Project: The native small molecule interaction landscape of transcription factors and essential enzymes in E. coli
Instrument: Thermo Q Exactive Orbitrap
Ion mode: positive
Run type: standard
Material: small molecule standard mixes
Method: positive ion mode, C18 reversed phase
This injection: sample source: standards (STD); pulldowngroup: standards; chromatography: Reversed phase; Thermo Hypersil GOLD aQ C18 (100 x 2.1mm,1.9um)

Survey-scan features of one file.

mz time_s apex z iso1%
264.913 146 6.2e4 - -
277.880 146 6.1e4 - -
329.176 146 5.6e4 - -
362.839 146 5.6e4 - -
194.904 146 5.6e4 - -
158.060 146 5.4e4 - -
220.932 146 4.9e4 - -
312.860 146 4.6e4 - -
182.096 146 4.6e4 - -
313.148 146 4.5e4 - -
219.174 146 4.3e4 - -
231.031 146 4.2e4 - -
219.949 146 4.0e4 - -
338.896 146 3.6e4 - -
178.922 146 3.5e4 - -
185.042 146 3.5e4 - -
180.945 146 3.3e4 - -
276.946 146 3.2e4 - -
314.847 146 3.0e4 - -
250.964 146 3.0e4 - -
222.997 146 2.9e4 - -
170.866 146 2.8e4 - -
245.864 146 2.7e4 - -
173.961 147 3.0e5 - -
385.084 147 2.2e5 1 25
172.862 147 2.0e5 - -
329.166 147 1.5e5 - -
263.995 147 8.5e4 - -
277.918 147 6.7e4 - -
272.917 147 6.5e4 - -
328.170 147 6.0e4 - -
188.877 147 5.3e4 - -
151.035 147 5.3e4 - -
245.985 147 5.2e4 - -
161.870 147 5.0e4 - -
180.843 147 4.3e4 - -
188.985 147 3.9e4 - -
189.865 147 3.8e4 - -
239.103 147 3.8e4 - -
491.209 147 3.6e4 - -
250.992 147 3.6e4 - -
425.864 147 3.5e4 - -
252.848 147 3.4e4 - -
447.347 147 3.3e4 - -
204.889 147 3.0e4 - -
392.288 147 3.0e4 - -
215.000 147 2.6e4 - -
164.054 147 2.6e4 - -
168.081 147 2.3e4 - -
346.048 148 2.1e5 - -
268.106 148 1.8e5 - -
307.141 148 1.6e5 - -
246.902 148 1.6e5 - -
316.920 148 9.3e4 - -
229.097 148 8.4e4 - -
340.260 148 7.9e4 - -
371.228 148 6.5e4 - -
250.924 148 6.3e4 - -
388.253 148 6.3e4 - -
187.086 148 5.2e4 - -
234.882 148 4.4e4 - -
392.812 148 3.3e4 - -
235.049 148 3.0e4 - -
467.802 148 2.9e4 - -
224.984 149 2.9e5 - -
209.997 149 1.8e5 - -
341.912 149 1.7e5 - -
312.959 149 1.2e5 - -
227.049 149 1.0e5 - -
195.982 149 6.6e4 - -
416.212 149 6.3e4 - -
222.968 149 6.3e4 - -
195.023 149 5.3e4 - -
179.015 149 5.0e4 - -
160.075 149 4.7e4 - -
194.974 149 4.6e4 - -
425.095 149 3.8e4 - -
356.935 149 3.4e4 - -
196.989 149 3.3e4 - -
199.943 149 2.7e4 - -
199.054 150 2.7e5 - -
202.086 150 2.6e5 - -
342.920 150 2.2e5 - -
219.113 150 1.8e5 - -
213.034 150 1.7e5 - -
242.995 150 1.1e5 - -
174.128 150 1.0e5 - -
228.008 150 8.4e4 1 27
185.039 150 6.9e4 - -
320.921 150 3.0e4 - -
248.879 150 2.5e4 - -
180.950 150 2.1e4 - -
262.983 151 5.3e4 - -
262.916 151 4.3e4 - -
422.840 151 4.2e4 - -
261.006 151 4.0e4 - -
265.967 151 3.7e4 - -
383.187 151 3.2e4 - -
386.821 151 2.8e4 - -
370.782 151 2.1e4 - -
